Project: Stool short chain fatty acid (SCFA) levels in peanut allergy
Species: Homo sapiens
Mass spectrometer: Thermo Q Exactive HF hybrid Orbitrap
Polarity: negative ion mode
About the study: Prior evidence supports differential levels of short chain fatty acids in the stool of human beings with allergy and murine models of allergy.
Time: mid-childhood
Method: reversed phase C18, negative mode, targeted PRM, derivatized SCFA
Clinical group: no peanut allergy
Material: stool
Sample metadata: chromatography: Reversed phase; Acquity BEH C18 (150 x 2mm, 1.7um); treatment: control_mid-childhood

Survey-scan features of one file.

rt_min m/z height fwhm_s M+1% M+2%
8.17 272.1104 2.2e4 3 - -
8.17 366.0356 2.1e4 3 - -
8.17 165.0187 1.9e4 5 - -
8.18 324.9991 2.9e4 5 - -
8.18 203.0136 1.8e4 7 - -
8.18 434.9994 1.5e4 3 - -
8.19 181.9760 2.5e4 8 - -
8.19 439.0212 2.2e4 4 - -
8.19 325.8628 1.3e4 61 - -
8.19 204.9892 1.3e4 7 - -
8.20 196.9216 2.4e4 2 - -
8.20 235.9898 1.9e4 2 - -
8.20 327.9745 1.6e4 58 - -
8.20 343.8678 1.5e4 17 - -
8.20 354.9840 1.0e4 2 - -
8.20 250.1452 1.0e4 6 - -
8.21 286.9087 1.6e4 61 - -
8.21 299.9196 1.4e4 60 - -
8.21 162.8385 1.4e4 36 - -
8.21 164.9283 1.4e4 2 - -
8.21 247.9239 1.4e4 2 - -
8.21 329.8391 1.4e4 61 - -
8.21 176.8836 1.2e4 28 - -
8.21 191.0195 1.1e4 4 - -
8.21 159.9812 1.1e4 60 - -
8.21 199.0022 9.9e3 49 - -
8.21 342.8263 9.3e3 2 - -
8.21 319.9876 8.7e3 1 - -
8.21 196.9841 1.2e4 12 - -
8.21 275.9065 1.0e4 4 - -
8.21 494.1212 8.6e3 2 - -
8.21 259.9342 8.4e3 60 - -
8.22 235.8618 1.8e4 5 - -
8.22 166.9073 1.8e4 21 - -
8.22 310.0019 1.0e4 47 - -
8.22 155.9308 8.1e3 6 - -
8.22 180.8127 7.3e3 5 - -
8.22 316.9870 7.2e3 2 - -
8.22 230.7664 3.0e4 11 - -
8.22 234.7617 2.6e4 6 - -
8.22 241.8827 2.4e4 68 - -
8.22 220.9129 1.6e4 61 - -
8.22 224.0955 1.6e4 2 - -
8.22 165.8938 1.6e4 58 - -
8.22 166.9262 1.1e4 11 - -
8.22 313.0323 1.1e4 2 - -
8.22 304.9145 1.1e4 29 - -
8.22 207.0050 8.9e3 4 - -
8.22 325.9019 8.2e3 2 - -
8.22 333.8988 7.9e3 31 - -
8.22 292.0113 7.8e3 10 - -
8.22 314.8745 7.4e3 10 - -
8.23 282.9542 1.4e4 14 - -
8.23 362.8763 1.3e4 60 - -
8.23 203.8443 1.1e4 45 - -
8.23 393.1063 1.0e4 3 - -
8.23 170.9858 9.8e3 6 - -
8.23 163.9408 9.6e3 61 - -
8.23 176.9516 9.5e3 60 - -
8.23 234.9344 9.3e3 16 - -
8.23 157.0500 9.2e3 10 - -
8.23 158.8925 8.5e3 45 - -
8.23 302.9916 8.2e3 57 - -
8.23 267.9093 1.0e4 58 - -
8.23 226.8998 6.7e3 2 - -
8.23 215.0135 5.7e3 4 - -
8.24 356.8313 1.2e4 60 - -
8.24 357.0988 1.0e4 2 - -
8.24 297.0372 8.0e3 57 - -
8.24 187.8885 1.1e4 59 - -
8.25 195.0021 6.2e3 1 - -
8.25 224.9214 1.0e4 58 - -
8.25 202.9936 6.8e3 13 - -
8.25 209.9353 1.4e4 60 - -
8.25 322.1606 1.3e4 4 - -
8.25 350.8591 8.4e3 59 - -
8.25 225.9158 7.5e3 14 - -
8.25 207.8779 6.2e3 3 - -
8.26 254.8925 7.3e3 57 - -
8.26 154.9900 7.1e3 11 - -
8.26 209.9213 6.6e3 9 - -
8.27 190.9932 8.7e3 1 - -
8.27 263.8899 8.3e3 17 - -
8.27 226.8993 6.3e3 5 - -
8.27 278.9904 6.1e3 5 - -
8.27 279.9552 1.3e4 60 - -
8.27 175.9682 6.0e3 3 - -
8.28 214.9949 1.6e4 15 - -
8.28 361.8731 1.4e4 60 - -
8.28 211.8307 6.2e3 7 - -
8.28 199.8048 1.8e4 39 - -
8.28 235.9902 1.6e4 8 - -
8.28 224.9958 1.4e4 27 - -
8.28 223.9022 1.3e4 60 - -
8.28 188.8873 1.1e4 60 - -
8.28 160.8414 1.1e4 60 - -
8.28 194.0568 1.0e4 17 - -
8.28 226.9180 9.6e3 59 - -
8.28 170.9869 9.5e3 7 - -
8.28 339.9091 7.9e3 27 - -
8.28 181.0098 7.0e3 31 - -
8.28 253.0308 6.3e3 14 - -
8.28 257.9194 6.2e3 10 - -
8.28 242.8749 6.1e3 2 - -
8.29 233.9469 1.0e4 60 - -
8.29 186.9985 5.8e3 6 - -
8.29 228.1606 2.8e4 5 - -
8.29 346.9978 6.4e3 3 - -
8.29 429.8605 6.1e3 3 - -
8.29 197.0757 1.7e4 13 - -
8.29 299.0270 1.6e4 3 - -
8.29 393.0828 1.4e4 3 - -
8.29 208.0726 1.1e4 21 - -
8.29 172.8297 9.9e3 46 - -
8.29 361.0718 9.1e3 3 - -
8.29 226.9008 8.0e3 7 - -
8.29 174.9981 7.5e3 1 - -
8.30 273.9189 1.5e4 58 - -
8.30 363.0434 9.5e3 2 - -
8.30 208.9842 6.2e3 6 - -
8.30 222.8994 6.0e3 3 - -
8.30 229.8744 1.0e4 59 - -
8.30 226.9276 6.4e3 13 - -
8.31 180.8992 1.0e4 60 - -
8.31 307.8911 6.7e3 32 - -
8.31 280.0945 9.7e3 4 - -
8.32 307.1418 2.6e4 3 - -
8.32 190.9933 9.0e3 3 - -
8.32 298.8879 6.1e3 4 - -
8.32 160.9821 5.9e3 2 - -
8.32 174.9967 7.8e3 9 - -
8.32 230.9001 6.4e3 11 - -
8.32 207.9842 6.3e3 10 - -
8.32 182.9769 5.8e3 6 - -
8.32 187.9415 8.1e3 58 - -
8.32 269.0259 6.0e3 25 - -
8.33 209.9192 7.2e3 24 - -
8.33 184.8950 6.9e3 24 - -
8.33 221.8425 5.9e3 3 - -
8.34 339.1141 9.7e3 3 - -
8.34 207.0249 7.0e3 19 - -
8.34 289.9373 6.2e3 6 - -
8.34 278.9904 6.2e3 2 - -
8.35 353.0049 6.4e3 4 - -
8.35 155.9308 6.2e3 2 - -
8.35 318.8755 6.0e3 5 - -
8.35 295.0215 5.9e3 10 - -
8.35 385.9767 1.3e4 3 - -
8.35 213.1132 5.8e3 8 - -
8.36 235.8637 1.2e4 4 - -
8.36 215.0136 6.2e3 5 - -
8.36 298.8879 6.3e3 2 - -
8.36 346.9979 6.1e3 5 - -
8.36 159.9385 5.7e3 2 - -
8.37 300.0995 1.6e4 3 - -
8.37 379.1941 1.5e4 3 - -
8.37 187.8733 8.8e3 59 - -
8.37 354.1722 8.2e3 2 - -
8.38 352.1751 2.2e4 3 - -
8.38 241.8923 1.6e4 59 - -
8.38 420.8421 1.3e4 60 - -
8.38 445.1124 9.5e3 2 - -
8.38 185.0064 6.1e3 7 - -
8.38 384.9950 7.0e3 12 - -
8.38 233.9106 6.6e3 9 - -
8.38 399.9207 6.3e3 6 - -
8.39 365.8844 2.3e4 62 - -
8.39 315.1919 2.2e4 3 - -
8.39 190.9934 9.0e3 14 - -
8.39 387.0107 6.7e3 13 - -
8.39 343.0229 5.9e3 2 - -
8.39 185.0815 5.7e3 3 - -
8.39 166.9261 1.2e4 2 - -
8.39 322.1606 1.2e4 4 - -
8.40 239.0926 2.1e4 12 - -
8.40 340.0792 5.6e3 1 - -
8.40 294.0738 1.2e4 3 - -
8.40 368.1662 8.6e3 2 - -
8.40 387.1094 6.8e3 1 - -
8.40 370.8871 5.9e3 1 - -
8.41 258.9164 1.4e4 61 - -
8.41 170.9869 8.9e3 3 - -
8.41 286.9128 8.1e3 16 - -
8.41 177.0400 7.5e3 5 - -
8.41 155.8650 6.8e3 14 - -
8.41 401.0958 6.2e3 2 - -
8.41 195.0021 6.6e3 9 - -
8.41 235.9905 1.6e4 3 - -
8.41 164.9283 1.5e4 8 - -
8.41 187.0972 1.4e4 61 - -
8.41 374.0769 8.7e3 3 - -
8.41 226.9002 8.0e3 4 - -
8.41 174.9973 6.4e3 5 - -
8.42 453.0942 2.0e4 3 - -
8.42 162.0190 2.0e4 13 - -
8.42 455.0913 6.1e3 2 - -
8.42 433.8724 5.6e3 5 - -
8.42 485.1050 1.0e4 2 - -
8.42 164.0460 9.6e3 60 - -
8.42 207.0510 7.8e3 39 - -
8.42 256.8900 5.9e3 15 - -
8.43 324.0176 6.8e3 27 - -
8.44 388.1715 2.4e4 3 26 -
8.44 467.2871 6.2e3 2 - -
8.44 207.8778 6.0e3 7 - -
8.44 283.9138 1.7e4 61 - -
8.44 304.9179 1.0e4 45 - -
8.44 296.1257 8.3e3 2 - -
8.44 379.0043 6.6e3 2 - -
8.44 267.0266 6.3e3 2 - -
8.44 311.8341 9.3e3 58 - -
8.44 343.9067 7.3e3 31 - -
8.45 294.9539 1.5e4 60 - -
8.45 180.8130 8.2e3 3 - -
8.45 273.0775 7.6e3 2 - -
8.45 324.8594 6.8e3 12 - -
8.45 171.1022 6.1e3 10 - -
8.45 152.9777 5.9e3 4 - -
8.45 235.9906 1.6e4 3 - -
8.45 265.8904 1.3e4 59 - -
8.45 301.9188 1.3e4 60 - -
8.45 450.1682 1.0e4 3 - -
8.45 164.8970 7.1e3 3 - -
8.45 399.9207 6.5e3 19 - -
8.45 259.8564 6.5e3 2 - -
8.45 184.8969 6.4e3 2 - -
8.45 207.9844 6.2e3 8 - -
8.45 235.0037 5.7e3 2 - -
8.45 252.9944 5.6e3 4 - -
8.46 368.0872 1.0e4 3 - -
8.46 342.0505 7.2e3 3 - -
8.46 418.0359 6.9e3 2 - -
8.46 168.9056 6.5e3 3 - -
8.46 174.9970 6.4e3 3 - -
8.46 164.0348 5.9e3 1 - -
8.46 282.9501 1.3e4 61 - -
8.46 223.2015 1.1e4 3 - -
8.46 170.9865 8.4e3 3 - -
8.46 230.9001 6.3e3 11 - -
8.47 231.0089 6.6e3 10 - -
8.47 414.0929 7.9e3 3 - -
8.47 292.0113 6.3e3 5 - -
8.47 295.0215 6.0e3 6 - -
8.47 157.0500 6.0e3 7 - -
8.47 369.0198 6.0e3 9 - -
8.48 197.9630 2.7e4 70 - -
8.48 234.0523 7.2e3 2 - -
8.48 170.9866 8.2e3 4 - -
8.48 186.9291 7.7e3 54 - -
8.49 310.1607 1.6e4 3 - -
8.49 185.0274 6.6e3 14 - -
8.50 235.9906 1.5e4 3 - -
8.50 332.9227 5.7e3 5 - -
8.50 453.2869 7.4e3 2 - -
8.50 174.9968 7.1e3 3 - -
8.50 343.1186 6.9e3 1 - -
8.50 211.8307 6.5e3 6 - -
8.50 182.9769 5.7e3 7 - -
8.51 271.0416 6.8e3 23 - -
8.51 185.0064 6.1e3 6 - -
8.51 301.0321 5.9e3 14 - -
8.51 346.9979 5.7e3 2 - -
8.51 155.8650 5.7e3 5 - -
8.51 186.9985 5.9e3 6 - -
8.51 219.8626 9.2e3 52 - -
8.51 253.0309 7.5e3 7 - -
8.51 200.9193 6.9e3 57 - -
8.51 259.8565 6.7e3 3 - -
8.52 153.8679 1.0e4 58 - -
8.52 170.9866 8.0e3 3 - -
8.52 202.9936 6.3e3 4 - -
8.52 195.0021 6.2e3 8 - -
8.52 207.8780 5.9e3 6 - -
8.52 320.9043 5.7e3 5 - -
8.52 252.1155 2.0e4 3 - -
8.52 298.1211 1.6e4 3 - -
8.52 226.9004 6.6e3 3 - -
8.52 298.8879 6.1e3 7 - -
8.53 352.9886 6.1e3 5 - -
8.53 218.9634 6.1e3 12 - -
8.53 152.9777 5.7e3 4 - -
8.54 226.9276 6.2e3 6 - -
8.54 161.9130 7.1e3 6 - -
8.55 235.0037 6.3e3 11 - -
8.55 190.9470 5.7e3 11 - -
8.55 329.0073 8.2e3 40 - -
8.55 213.1132 5.9e3 5 - -
8.56 170.9868 7.6e3 2 - -
8.56 310.9967 5.9e3 3 - -
8.56 172.9408 1.7e4 62 - -
8.56 307.8755 9.4e3 23 - -
8.56 256.8467 7.9e3 24 - -
8.57 233.9106 6.1e3 24 - -
8.57 194.0569 5.9e3 7 - -
8.57 405.0179 5.8e3 16 - -
8.57 170.8327 1.8e4 58 - -
8.57 229.0106 1.7e4 28 - -
8.57 226.9003 7.9e3 1 - -
8.57 342.8255 7.0e3 24 - -
8.58 160.9349 2.1e4 61 - -
8.58 174.9972 6.8e3 5 - -
8.58 189.8704 6.6e3 21 - -
8.58 463.1231 1.9e4 4 - -
8.58 168.8357 1.3e4 59 - -
8.58 221.8425 6.2e3 20 - -
8.58 226.9007 7.1e3 13 - -
8.58 237.0156 6.6e3 9 - -
8.58 185.0816 5.9e3 2 - -
8.59 247.0840 9.3e3 3 - -
8.59 170.9867 6.9e3 1 - -
8.59 293.0898 6.7e3 3 - -
8.60 379.2346 3.0e4 14 - -
8.60 387.0106 6.9e3 25 - -
8.60 207.8779 5.8e3 2 - -
8.60 257.0022 6.6e3 28 - -
8.60 317.0435 5.7e3 2 - -
8.61 198.9225 1.1e4 60 - -
8.61 170.9865 8.2e3 2 - -
8.61 202.9936 7.3e3 9 - -
8.61 187.0067 6.8e3 8 - -
8.62 235.9899 1.5e4 2 - -
8.62 174.9970 6.5e3 3 - -
8.62 380.2380 6.4e3 11 - -
8.62 286.9128 6.1e3 8 - -
8.62 230.9863 2.9e4 23 - -
8.62 223.2015 2.2e4 3 - -
8.62 311.0167 7.7e3 11 - -
8.62 185.0028 7.0e3 21 - -
8.62 318.8755 6.3e3 26 - -
8.62 343.0229 6.0e3 10 - -
8.63 456.1284 1.8e4 3 - -
8.63 179.0345 5.6e3 2 - -
8.63 190.9933 7.9e3 4 - -
8.63 266.9903 7.3e3 26 - -
8.63 322.9778 6.9e3 9 - -
8.63 351.0293 6.6e3 4 - -
8.63 355.0041 6.2e3 4 - -
8.63 155.8650 5.8e3 2 - -
8.64 346.1374 1.8e4 3 - -
8.64 171.0658 8.1e3 58 - -
8.64 207.8778 6.0e3 3 - -
8.64 373.1565 1.4e4 3 - -
8.64 235.0002 1.1e4 53 - -
8.64 373.0911 8.2e3 2 - -
8.65 423.0838 7.0e3 2 - -
8.65 257.9194 6.7e3 13 - -
8.65 403.8792 6.5e3 20 - -
8.65 295.0216 6.3e3 5 - -
8.65 348.1345 6.0e3 2 - -
8.65 157.0500 6.4e3 6 - -
8.65 160.9821 6.4e3 7 - -
8.65 222.8993 6.3e3 2 - -
8.65 152.9777 5.9e3 11 - -
8.66 174.9971 6.6e3 3 - -
8.66 184.8970 6.3e3 2 - -
8.66 171.1021 5.7e3 4 - -
8.67 324.8593 5.7e3 9 - -
8.67 241.1326 7.4e3 3 - -
8.68 177.0399 5.7e3 4 - -
8.68 265.9111 1.8e4 61 - -
8.68 256.8468 7.5e3 10 - -
8.68 333.0386 7.0e3 17 - -
8.68 218.8538 5.8e3 3 - -
8.69 259.8166 1.6e4 59 - -
8.69 293.8854 1.5e4 60 - -
8.69 289.9373 7.2e3 10 - -
8.69 154.8978 6.0e3 4 - -
8.69 235.9905 1.6e4 5 - -
8.69 433.8723 6.0e3 7 - -
8.69 263.0153 7.7e3 10 - -
8.69 189.8886 7.1e3 5 - -
8.69 230.9001 6.5e3 9 - -
8.69 292.0111 6.4e3 2 - -
8.70 181.0866 6.2e3 4 - -
8.70 198.0930 2.1e4 3 - -
8.70 278.9904 5.7e3 15 - -
8.70 405.0012 5.7e3 2 - -
8.71 268.9862 2.3e4 16 - -
8.71 322.8874 8.0e3 54 - -
8.71 259.8564 7.4e3 8 - -
8.71 286.9127 6.0e3 5 - -
8.71 352.9886 6.0e3 8 - -
8.71 184.8953 7.0e3 14 - -
8.71 242.8749 6.8e3 29 - -
8.71 174.9968 6.4e3 5 - -
8.71 185.0064 5.7e3 13 - -
8.72 217.1637 1.4e4 3 - -
8.73 164.9283 9.9e3 14 - -
8.73 339.9090 6.3e3 5 - -
8.73 168.9056 5.8e3 3 - -
8.73 185.0274 5.8e3 18 - -
8.73 207.9841 5.8e3 6 - -
8.73 170.9869 1.0e4 7 - -
8.73 225.9158 6.4e3 13 - -
8.73 256.9858 5.9e3 8 - -
8.73 269.0461 1.8e4 3 - -
8.74 164.9963 6.0e3 13 - -
8.74 229.9374 6.0e3 5 - -
8.75 361.0138 8.1e3 28 - -
8.75 265.0310 7.8e3 29 - -
